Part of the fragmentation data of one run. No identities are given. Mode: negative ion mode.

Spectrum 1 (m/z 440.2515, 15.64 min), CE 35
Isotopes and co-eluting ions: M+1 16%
184.1317 [56] 210.1635 [310] 211.1508 [148]
228.0997 [169] 307.2596 [99] 311.1708 [18]
325.3170 [1000] 327.8986 [24] 355.2434 [15]
372.1070 [27] 395.9800 [53] 404.1129 [14]
422.3086 [893]

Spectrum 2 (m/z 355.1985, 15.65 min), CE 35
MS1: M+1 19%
126.9750 [105] 127.9760 [28] 145.0149 [141]
198.1897 [25] 209.1595 [68] 224.0307 [14]
242.1497 [45] 293.2039 [22] 295.1071 [21]
308.9188 [14] 311.2357 [39] 319.2419 [22]
337.2127 [1000]

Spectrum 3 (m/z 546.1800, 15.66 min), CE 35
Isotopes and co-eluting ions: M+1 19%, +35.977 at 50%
355.0626 [15] 397.1044 [21] 400.2466 [54]
413.2885 [35] 431.2454 [45] 456.1804 [17]
466.3964 [33] 478.8269 [11] 499.2473 [16]
499.9854 [26] 508.5095 [22] 510.2077 [134]
511.2370 [180] 528.3109 [1000] 529.4265 [23]

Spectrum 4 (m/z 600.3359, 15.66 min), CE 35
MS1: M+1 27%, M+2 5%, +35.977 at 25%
197.1246 [83] 223.9873 [78] 225.0601 [28]
241.0900 [1000] 242.2449 [148] 243.2940 [235]
244.2687 [59] 259.1753 [82] 294.3079 [33]
340.2750 [501] 341.2793 [114] 358.2119 [72]
384.2393 [54] 453.3840 [97] 469.2112 [44]
471.3956 [40] 538.4557 [26] 555.0117 [51]
565.1628 [72] 582.3123 [341] 583.3764 [568]
584.4169 [93]

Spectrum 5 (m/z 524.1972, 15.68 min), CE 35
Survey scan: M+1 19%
378.2033 [25] 391.2556 [91] 392.2375 [33]
409.3145 [54] 434.0228 [12] 488.2737 [72]
489.1551 [89] 506.2556 [1000] 507.3597 [35]

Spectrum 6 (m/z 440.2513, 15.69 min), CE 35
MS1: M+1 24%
168.0087 [18] 184.0807 [55] 210.0450 [272]
211.2172 [175] 225.9581 [11] 228.2011 [233]
325.3315 [972] 327.1321 [47] 328.1532 [27]
336.1606 [10] 341.8777 [11] 349.9775 [19]
358.1921 [13] 382.2728 [22] 393.9889 [23]
396.2401 [51] 404.2321 [20] 404.8930 [10]
409.7086 [12] 422.2920 [1000]

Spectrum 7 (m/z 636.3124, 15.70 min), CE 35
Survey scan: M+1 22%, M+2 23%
257.8738 [56] 443.7631 [85] 461.8670 [48]
463.3520 [78] 466.8574 [52] 486.9351 [79]
490.5453 [103] 504.8810 [50] 507.4377 [269]
523.8668 [60] 528.4367 [57] 546.1716 [87]
576.0822 [90] 579.1270 [85] 590.0225 [66]
592.3775 [281] 598.1541 [63] 600.3783 [1000]
601.3560 [63] 617.3188 [173] 618.2032 [294]
619.2947 [105]

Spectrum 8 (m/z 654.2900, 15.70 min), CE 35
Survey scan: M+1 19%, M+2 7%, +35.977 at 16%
281.2101 [80] 377.3486 [26] 487.2956 [15]
505.4157 [32] 524.3580 [10] 539.2974 [44]
541.7217 [12] 556.1865 [22] 564.1776 [18]
575.3665 [19] 586.0886 [18] 592.3433 [11]
601.4216 [11] 610.4343 [19] 615.3665 [11]
618.2881 [82] 619.4614 [386] 636.3636 [1000]
637.3659 [15]

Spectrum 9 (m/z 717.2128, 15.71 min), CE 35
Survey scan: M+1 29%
274.2841 [94] 292.2428 [556] 299.0553 [101]
331.2785 [53] 343.0947 [599] 344.1691 [166]
361.1309 [87] 379.2537 [203] 471.7979 [64]
490.0713 [880] 491.1516 [274] 606.2307 [44]
619.2449 [1000] 620.2791 [393] 628.3475 [119]
638.2761 [58] 649.9373 [53] 669.3812 [63]
673.5894 [64] 699.3787 [84] 700.3369 [113]
708.7248 [70]

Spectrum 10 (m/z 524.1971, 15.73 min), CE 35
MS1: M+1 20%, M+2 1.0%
378.1595 [29] 391.3209 [114] 392.2354 [42]
409.3168 [67] 488.2555 [72] 489.3359 [97]
506.2479 [1000] 507.3177 [38]

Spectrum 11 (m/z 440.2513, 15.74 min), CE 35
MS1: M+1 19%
183.9227 [78] 210.1365 [291] 211.1888 [235]
228.0532 [246] 292.2174 [14] 307.2440 [77]
325.2606 [910] 327.1480 [18] 327.9437 [29]
342.2984 [13] 352.3259 [18] 355.2398 [33]
371.0493 [13] 372.0634 [37] 394.1688 [21]
396.1529 [15] 422.2982 [1000]

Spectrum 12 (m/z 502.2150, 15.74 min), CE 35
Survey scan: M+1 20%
369.3177 [102] 370.2653 [103] 450.2691 [27]
466.3333 [47] 467.3075 [149] 468.2557 [79]
484.2442 [712] 485.2781 [1000]

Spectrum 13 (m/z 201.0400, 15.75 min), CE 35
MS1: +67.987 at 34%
88.8821 [1000]

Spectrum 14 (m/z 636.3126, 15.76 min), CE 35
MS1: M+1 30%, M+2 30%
255.2324 [51] 294.2218 [45] 445.0792 [38]
463.3771 [101] 470.3001 [46] 506.2983 [38]
507.2842 [139] 544.0888 [42] 545.6322 [122]
546.4395 [63] 548.1858 [40] 572.5287 [54]
589.9156 [226] 594.1036 [58] 597.7166 [45]
598.3472 [74] 600.4561 [1000] 601.4623 [73]
617.2382 [45] 617.8569 [69] 618.4692 [282]
619.5834 [82]

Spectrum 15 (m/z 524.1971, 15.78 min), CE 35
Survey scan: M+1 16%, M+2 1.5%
378.2132 [31] 391.3386 [98] 392.3073 [26]
409.2611 [51] 434.1437 [11] 488.2823 [66]
489.2589 [82] 506.2615 [1000] 507.2537 [18]

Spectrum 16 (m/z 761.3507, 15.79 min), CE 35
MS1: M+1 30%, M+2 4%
517.5323 [12] 535.3417 [14] 597.3690 [191]
602.3795 [12] 614.2479 [95] 615.4990 [25]
632.4467 [69] 641.4708 [17] 646.6011 [48]
663.3078 [27] 725.3938 [77] 726.4630 [350]
743.3976 [1000] 744.3636 [69]

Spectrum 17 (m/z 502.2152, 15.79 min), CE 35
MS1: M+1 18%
369.2289 [102] 370.3181 [85] 412.9647 [15]
449.4751 [18] 450.3449 [19] 457.0930 [11]
466.5270 [86] 467.3041 [161] 468.2409 [95]
484.2635 [1000] 485.2484 [885]

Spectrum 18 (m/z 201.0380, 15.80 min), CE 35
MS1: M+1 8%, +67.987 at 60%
88.9536 [1000] 156.9946 [13]

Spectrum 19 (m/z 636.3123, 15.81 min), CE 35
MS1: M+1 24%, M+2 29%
333.2735 [44] 440.0193 [50] 463.1575 [61]
488.0549 [42] 489.8998 [35] 495.1848 [41]
507.4260 [68] 516.4898 [61] 522.4434 [36]
524.1415 [44] 528.8091 [49] 546.4140 [120]
548.4102 [82] 572.3704 [71] 575.6260 [108]
590.2223 [50] 598.2819 [45] 600.4170 [1000]
601.4920 [154] 617.2613 [189] 618.1583 [286]
619.4909 [162]

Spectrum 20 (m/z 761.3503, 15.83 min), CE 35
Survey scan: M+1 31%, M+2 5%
448.3813 [16] 596.8726 [42] 597.5016 [165]
602.1176 [12] 614.3742 [82] 615.4267 [26]
632.3969 [74] 641.3217 [27] 646.6512 [30]
663.3843 [12] 713.1653 [15] 725.2930 [90]
726.4367 [316] 743.3300 [1000] 744.4752 [48]

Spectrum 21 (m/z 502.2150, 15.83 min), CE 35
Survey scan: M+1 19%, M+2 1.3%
369.2882 [66] 370.2918 [112] 412.8145 [15]
450.4181 [20] 456.9929 [13] 466.3983 [46]
467.2151 [141] 468.2308 [73] 484.2690 [656]
485.2852 [1000]

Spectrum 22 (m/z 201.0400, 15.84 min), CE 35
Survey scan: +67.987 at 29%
88.8866 [1000]

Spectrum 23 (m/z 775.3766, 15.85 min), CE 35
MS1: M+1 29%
237.0942 [118] 255.1179 [304] 352.1552 [71]
484.2584 [84] 501.3441 [331] 519.3463 [23]
529.4967 [237] 599.9979 [24] 626.5317 [772]
629.3979 [58] 630.2635 [26] 655.5801 [37]
707.0248 [53] 712.4034 [31] 728.9192 [57]
730.3825 [67] 731.6344 [103] 737.1824 [59]
739.3279 [45] 740.4559 [55] 757.4496 [692]
758.4861 [1000]

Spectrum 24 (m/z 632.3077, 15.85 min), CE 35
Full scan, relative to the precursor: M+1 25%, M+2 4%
290.1193 [25] 291.2971 [27] 438.6547 [17]
449.1774 [20] 466.0983 [11] 483.3889 [22]
512.5427 [23] 513.4086 [13] 517.4241 [13]
518.4995 [15] 546.4028 [11] 564.9153 [20]
573.3908 [36] 587.0132 [42] 597.3598 [818]
598.3721 [1000] 602.6545 [11] 611.8432 [33]
614.3310 [913] 615.3731 [783] 616.1985 [69]

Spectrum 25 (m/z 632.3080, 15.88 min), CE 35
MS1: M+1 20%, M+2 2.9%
290.2187 [54] 448.3834 [15] 465.4491 [11]
483.4127 [14] 517.3863 [21] 572.1502 [15]
586.2880 [23] 588.5113 [30] 596.3607 [33]
597.4410 [1000] 614.3489 [935] 615.4099 [32]

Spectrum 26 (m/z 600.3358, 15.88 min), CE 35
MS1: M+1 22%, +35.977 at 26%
197.2390 [81] 224.1359 [51] 241.0822 [1000]
243.1790 [382] 244.1305 [71] 259.2635 [112]
339.0042 [42] 340.3110 [398] 358.2313 [80]
453.3325 [191] 469.2473 [45] 471.5552 [33]
484.1675 [83] 502.3510 [332] 510.0006 [36]
532.9482 [63] 563.4447 [31] 564.3248 [62]
565.2635 [36] 581.2717 [40] 582.4406 [379]
583.4207 [629]

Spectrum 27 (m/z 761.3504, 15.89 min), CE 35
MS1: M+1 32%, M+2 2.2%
388.2213 [16] 493.3944 [10] 517.5603 [21]
597.3336 [203] 602.1277 [19] 614.3487 [85]
615.3080 [21] 632.2747 [66] 646.3370 [37]
663.3383 [41] 725.2938 [77] 726.4710 [328]
743.3610 [1000] 744.4227 [45]

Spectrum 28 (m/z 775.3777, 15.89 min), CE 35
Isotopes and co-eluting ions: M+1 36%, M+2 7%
224.2675 [57] 237.2413 [89] 255.2172 [276]
272.9866 [34] 352.2137 [89] 369.2193 [50]
501.2755 [500] 511.5270 [82] 519.4460 [46]
529.4993 [141] 603.5373 [40] 626.4877 [478]
655.3486 [41] 684.9199 [59] 728.7368 [122]
730.4978 [228] 731.4604 [48] 737.1828 [41]
739.4688 [51] 757.4322 [336] 758.4225 [1000]
759.3271 [47]

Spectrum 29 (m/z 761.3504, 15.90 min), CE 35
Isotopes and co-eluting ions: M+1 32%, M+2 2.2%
260.1170 [22] 355.3354 [18] 450.2550 [16]
575.9937 [57] 585.3061 [63] 597.4027 [169]
598.3660 [191] 600.4274 [36] 614.6387 [36]
616.1481 [35] 632.4775 [44] 633.4835 [53]
647.4478 [32] 664.0837 [13] 704.6267 [57]
715.4669 [36] 716.3104 [23] 726.4025 [320]
727.4756 [161] 743.4233 [253] 744.4370 [1000]
745.5447 [44]

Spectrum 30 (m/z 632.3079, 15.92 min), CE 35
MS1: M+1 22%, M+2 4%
290.1973 [32] 448.3936 [21] 465.3299 [11]
517.4922 [17] 572.5062 [12] 586.2385 [35]
588.3171 [13] 597.3266 [1000] 614.3615 [862]
615.4860 [21]

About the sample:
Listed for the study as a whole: food metagenome, blank sample
MS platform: LTQ-FT (Thermo Fisher Scientific)
This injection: organism: food metagenome; food: Cheeses (processed)
Title: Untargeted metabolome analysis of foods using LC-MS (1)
